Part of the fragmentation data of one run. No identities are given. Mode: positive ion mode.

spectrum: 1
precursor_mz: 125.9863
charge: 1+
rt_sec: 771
productMz: [40.9733, 54.0348, 84.9611, 101.0209, 115.1052]
abundance: [0.168, 0.200, 1.000, 0.100, 0.090]

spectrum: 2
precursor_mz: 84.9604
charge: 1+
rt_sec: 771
productMz: [40.9714, 52.9318, 56.0106]
abundance: [1.000, 0.725, 0.636]

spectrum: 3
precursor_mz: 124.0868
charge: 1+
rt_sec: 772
productMz: [42.0315, 45.0656, 69.0550, 72.0363, 83.0693, 113.1065, 124.0844]
abundance: [0.188, 0.084, 0.071, 0.069, 0.241, 0.106, 1.000]

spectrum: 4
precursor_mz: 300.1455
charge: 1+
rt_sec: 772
productMz: [89.0624, 93.0571, 96.0384, 99.0975, 106.0642, 138.0490, 139.9799, 175.0562, 179.1515, 249.0716, 267.1463, 274.1961, 300.1420]
abundance: [0.346, 0.261, 0.081, 0.109, 1.000, 0.069, 0.056, 0.090, 0.061, 0.068, 0.218, 0.062, 0.562]

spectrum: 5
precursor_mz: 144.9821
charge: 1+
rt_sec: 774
productMz: [62.9296, 62.9612, 62.9996, 63.9224, 103.9508, 132.0482, 141.1572]
abundance: [1.000, 0.111, 0.060, 0.055, 0.084, 0.052, 0.060]

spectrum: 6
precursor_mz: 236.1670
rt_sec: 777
productMz: [48.9758, 50.9121, 59.0697, 66.9282, 87.0659, 133.8763, 153.8565, 153.9121, 154.0148, 174.9629, 184.8311, 194.8972, 223.0298]
abundance: [0.070, 0.139, 0.120, 0.100, 0.170, 0.070, 1.000, 0.151, 0.094, 0.078, 0.085, 0.109, 0.077]

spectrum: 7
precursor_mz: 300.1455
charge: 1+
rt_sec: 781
productMz: [45.0313, 78.8995, 89.9460, 93.0495, 106.0644, 111.9957, 147.0259, 175.8894, 181.9913, 242.8195, 252.0808, 267.0078, 282.1401, 300.1477]
abundance: [0.293, 0.067, 0.066, 0.325, 1.000, 0.060, 0.161, 0.150, 0.149, 0.061, 0.081, 0.058, 0.124, 0.907]

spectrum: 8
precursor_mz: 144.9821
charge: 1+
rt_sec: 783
productMz: [62.9301, 62.9751, 63.0025, 63.0485, 64.9181, 100.9372, 103.9564, 139.1104]
abundance: [1.000, 0.045, 0.061, 0.050, 0.135, 0.068, 0.115, 0.032]

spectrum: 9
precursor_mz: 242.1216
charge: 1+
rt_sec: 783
productMz: [49.9652, 62.9848, 93.0511, 102.9404, 106.0666, 110.0108, 115.0246, 117.1364, 159.1175, 208.0883, 208.1163, 211.7919, 215.1004]
abundance: [0.103, 0.092, 0.114, 0.137, 1.000, 0.052, 0.044, 0.049, 0.038, 0.060, 0.065, 0.047, 0.062]

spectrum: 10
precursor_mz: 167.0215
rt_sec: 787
productMz: [43.0223, 45.9564, 69.0829, 71.0594, 80.0009, 84.9600, 85.0454, 101.0044, 123.0375, 124.0787, 126.1290]
abundance: [0.104, 0.027, 0.027, 0.072, 0.030, 1.000, 0.028, 0.034, 0.038, 0.160, 0.060]

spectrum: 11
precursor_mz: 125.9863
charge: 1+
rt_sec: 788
productMz: [40.9719, 69.8831, 103.8521, 123.8495]
abundance: [1.000, 0.044, 0.048, 0.044]

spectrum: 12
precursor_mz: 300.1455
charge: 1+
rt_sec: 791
productMz: [85.0838, 88.0382, 93.0545, 106.0667, 128.8275, 137.0050, 149.0997, 153.8227, 177.0602, 177.0883, 252.0728, 277.8112, 283.1556]
abundance: [0.040, 0.042, 0.348, 1.000, 0.040, 0.076, 0.059, 0.045, 0.098, 0.080, 0.132, 0.074, 0.064]

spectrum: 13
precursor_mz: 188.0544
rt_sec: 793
productMz: [62.9254, 93.0581, 106.0616, 148.0324, 151.9748, 152.0322, 173.9684]
abundance: [0.362, 1.000, 0.088, 0.076, 0.095, 0.398, 0.079]

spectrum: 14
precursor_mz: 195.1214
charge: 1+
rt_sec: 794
productMz: [43.0524, 45.0321, 88.9247, 90.0440, 107.0552, 132.1725, 134.0036, 135.0448]
abundance: [0.205, 1.000, 0.102, 0.093, 0.130, 0.095, 0.099, 0.449]

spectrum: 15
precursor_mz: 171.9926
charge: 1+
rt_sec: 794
productMz: [62.9291, 70.9804, 130.9642, 153.0895, 154.0465, 154.0767]
abundance: [0.193, 0.177, 1.000, 0.335, 0.118, 0.091]

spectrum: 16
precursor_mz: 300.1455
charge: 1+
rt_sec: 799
productMz: [45.0454, 89.0591, 89.0875, 106.0675, 106.0950, 137.0119, 149.9736, 195.8697, 226.0661, 234.0751, 236.0981, 252.0934, 258.8104, 300.1449]
abundance: [0.108, 0.202, 0.131, 0.756, 0.091, 0.227, 0.083, 0.063, 0.196, 0.091, 0.150, 0.114, 0.063, 1.000]

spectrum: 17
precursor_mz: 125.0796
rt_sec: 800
productMz: [43.0313, 56.0476, 84.0569, 84.1111, 88.8650]
abundance: [0.118, 0.107, 1.000, 0.258, 0.122]

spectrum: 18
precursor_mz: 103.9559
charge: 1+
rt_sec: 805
productMz: [40.0573, 44.0489, 73.0879, 97.8523]
abundance: [0.097, 1.000, 0.155, 0.184]

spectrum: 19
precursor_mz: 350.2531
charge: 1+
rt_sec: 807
productMz: [54.9352, 83.0715, 87.0611, 89.0394, 89.0581, 115.0518, 115.0952, 116.9371, 235.0951, 245.0537, 301.1567, 334.0446]
abundance: [0.122, 0.097, 0.769, 0.391, 0.317, 1.000, 0.589, 0.148, 0.120, 0.119, 0.149, 0.098]

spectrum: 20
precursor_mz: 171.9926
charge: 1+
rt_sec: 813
productMz: [41.9877, 61.9899, 91.9948, 130.9619, 131.0023]
abundance: [0.137, 0.105, 0.086, 1.000, 0.078]

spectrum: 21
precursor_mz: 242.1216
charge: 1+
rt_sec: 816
productMz: [76.8935, 85.9493, 91.9005, 93.0576, 101.9758, 106.0621, 106.1118, 109.1271, 130.9613, 134.0399, 183.0711, 212.0116, 212.0768, 226.0681]
abundance: [0.078, 0.077, 0.068, 0.356, 0.142, 1.000, 0.097, 0.072, 0.104, 0.206, 0.081, 0.263, 0.142, 0.077]

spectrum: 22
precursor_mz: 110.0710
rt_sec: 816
productMz: [66.0319, 82.0534, 82.0786, 88.1036, 96.0657]
abundance: [1.000, 0.638, 0.119, 0.091, 0.408]

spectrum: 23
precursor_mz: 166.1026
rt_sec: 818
productMz: [42.9395, 81.9527, 84.9614, 84.9829, 92.0537, 107.0625, 108.0401, 152.9228]
abundance: [0.078, 0.242, 0.149, 0.059, 0.245, 0.351, 0.074, 1.000]

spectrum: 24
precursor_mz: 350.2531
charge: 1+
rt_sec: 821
productMz: [42.0520, 56.0489, 56.0866, 72.0958, 115.0887, 128.9119, 145.0186, 168.9448, 189.0662, 214.8537, 238.8085, 253.7220, 267.8505, 277.0086]
abundance: [0.113, 1.000, 0.103, 0.145, 0.455, 0.103, 0.126, 0.103, 0.268, 0.132, 0.102, 0.206, 0.094, 0.114]

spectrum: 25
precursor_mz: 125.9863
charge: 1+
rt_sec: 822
productMz: [40.9715, 50.2659, 58.2758, 69.2364, 77.8937, 84.9628, 124.4325]
abundance: [1.000, 0.117, 0.103, 0.164, 0.095, 0.506, 0.096]

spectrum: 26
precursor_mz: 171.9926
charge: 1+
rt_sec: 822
productMz: [50.9081, 62.9280, 74.0761, 90.1243, 104.0631, 130.9824, 145.0689]
abundance: [0.231, 0.666, 0.222, 0.247, 0.233, 1.000, 0.483]

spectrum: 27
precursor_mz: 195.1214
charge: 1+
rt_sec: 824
productMz: [43.0570, 44.0381, 45.0373, 45.0593, 60.0760, 66.9801, 135.1557, 152.1126, 152.1813, 153.1095, 156.9735]
abundance: [0.831, 0.088, 1.000, 0.251, 0.210, 0.100, 0.089, 0.324, 0.138, 0.592, 0.090]

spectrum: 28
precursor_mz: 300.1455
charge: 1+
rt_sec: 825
productMz: [78.0964, 88.0961, 106.0632, 106.1177, 156.8855, 197.8759, 216.0215, 270.0917, 274.3005, 278.2858, 282.1266, 283.8575, 295.3425]
abundance: [0.065, 0.077, 1.000, 0.080, 0.061, 0.072, 0.103, 0.061, 0.065, 0.149, 0.097, 0.058, 0.144]

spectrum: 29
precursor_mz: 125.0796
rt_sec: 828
productMz: [50.0185, 83.0610, 84.9561, 118.9703]
abundance: [0.440, 1.000, 0.650, 0.433]

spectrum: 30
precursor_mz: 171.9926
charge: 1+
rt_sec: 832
productMz: [58.0828, 62.9292, 70.9126, 84.0692, 92.0665, 130.9598, 130.9900, 131.9572, 146.0163, 154.9929]
abundance: [0.194, 0.628, 0.097, 0.112, 0.076, 1.000, 0.117, 0.178, 0.092, 0.075]

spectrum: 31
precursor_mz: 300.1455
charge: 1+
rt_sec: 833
productMz: [73.0044, 78.0300, 78.0453, 91.9342, 125.0927, 165.0400, 165.0772, 252.0749, 252.1089, 253.2952, 257.1122, 282.1179, 282.1758]
abundance: [0.356, 1.000, 0.570, 0.362, 0.534, 0.891, 0.463, 0.527, 0.321, 0.445, 0.403, 0.572, 0.357]

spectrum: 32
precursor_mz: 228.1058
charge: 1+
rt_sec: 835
productMz: [57.0680, 103.1132, 108.0746, 108.1115, 130.9946, 168.0479, 186.0589, 201.9535, 214.8795]
abundance: [0.450, 0.073, 0.225, 0.075, 0.067, 0.643, 1.000, 0.132, 0.074]

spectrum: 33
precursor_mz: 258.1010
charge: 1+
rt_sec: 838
productMz: [62.8837, 79.0485, 93.0612, 96.0885, 96.9849, 98.9472, 106.0644, 106.0942, 120.9592, 185.1196, 186.0586, 214.0971, 228.1452, 240.0961]
abundance: [0.088, 0.132, 0.190, 0.051, 0.074, 0.060, 1.000, 0.158, 0.087, 0.103, 0.107, 0.103, 0.051, 0.093]

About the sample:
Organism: Canis lupus familiaris
Study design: Primary metabolites were profiled in dog gastrointestinal tract contents from four sites: duodenum, ileum, colon and rectum. Samples came from six dogs euthanized for unrelated reasons.
Material: colon contents (pooled)
Method: LC-QTOF CSH column, positive mode, MS/MS
Project: Metabolomics Workbench ST000328 - GNPS - Primary metabolites at different points along dog gastrointestinal tract (CSH chromatography)
Keywords: Metabolomics Workbench, ST000328, Metabolomics
